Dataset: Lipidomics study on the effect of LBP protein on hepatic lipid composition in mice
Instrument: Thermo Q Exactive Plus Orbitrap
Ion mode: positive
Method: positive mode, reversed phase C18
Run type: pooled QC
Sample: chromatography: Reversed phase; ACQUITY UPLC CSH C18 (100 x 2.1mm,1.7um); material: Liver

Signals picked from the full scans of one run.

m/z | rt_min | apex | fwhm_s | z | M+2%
798.5441 | 10.79 | 1.1e6 | 9 | - | -
831.6627 | 10.79 | 9.4e5 | 4 | - | -
1637.2343 | 10.79 | 9.2e5 | 5 | - | -
766.5394 | 10.81 | 1.3e7 | 9 | 1 | -
540.5377 | 10.81 | 6.3e6 | 6 | 1 | -
1510.0858 | 10.81 | 2.7e6 | 6 | 1 | -
1568.1684 | 10.81 | 2.1e6 | 4 | - | -
782.5114 | 10.81 | 1.2e6 | 6 | - | -
853.8080 | 10.81 | 1.1e6 | 33 | - | -
1570.1819 | 10.81 | 1.1e6 | 8 | - | -
206.4028 | 10.81 | 7.5e5 | 5 | - | -
452.4847 | 10.81 | 6.9e5 | 6 | - | -
419.3170 | 10.81 | 5.4e5 | 6 | - | -
876.8049 | 10.83 | 9.8e6 | 5 | 1 | 30
874.7890 | 10.83 | 6.1e6 | 6 | 1 | -
850.6353 | 10.83 | 3.0e6 | 5 | 1 | -
797.6591 | 10.83 | 2.9e6 | 5 | 1 | -
848.7722 | 10.83 | 1.9e6 | 5 | - | -
904.8334 | 10.83 | 1.6e6 | 6 | - | -
206.1516 | 10.83 | 1.2e6 | 5 | - | -
355.2856 | 10.83 | 5.4e5 | 30 | - | -
846.6019 | 10.85 | 6.7e6 | 5 | 1 | 14
822.6024 | 10.85 | 4.0e6 | 5 | 1 | -
742.5762 | 10.85 | 3.3e6 | 5 | 1 | -
774.5454 | 10.85 | 1.3e6 | 4 | - | -
611.1881 | 10.85 | 1.3e6 | 50 | - | -
788.5217 | 10.85 | 9.2e5 | 8 | - | -
768.5921 | 10.87 | 8.5e6 | 7 | 1 | -
613.4837 | 10.87 | 7.7e6 | 4 | 1 | -
832.5870 | 10.87 | 1.9e6 | 29 | 1 | -
629.4576 | 10.87 | 1.2e6 | 4 | - | -
591.5014 | 10.87 | 1.1e6 | 9 | 1 | -
756.5566 | 10.87 | 8.6e5 | 16 | 1 | -
862.6353 | 10.89 | 4.3e6 | 8 | 1 | -
640.5033 | 10.89 | 4.3e6 | 10 | - | -
864.6499 | 10.89 | 2.4e6 | 7 | 1 | -
641.5182 | 10.90 | 9.6e6 | 5 | 1 | 25
1304.0086 | 10.90 | 3.0e6 | 4 | 1 | 69
742.6376 | 10.90 | 1.7e6 | 5 | 1 | -
672.5596 | 10.90 | 1.6e6 | 6 | 1 | -
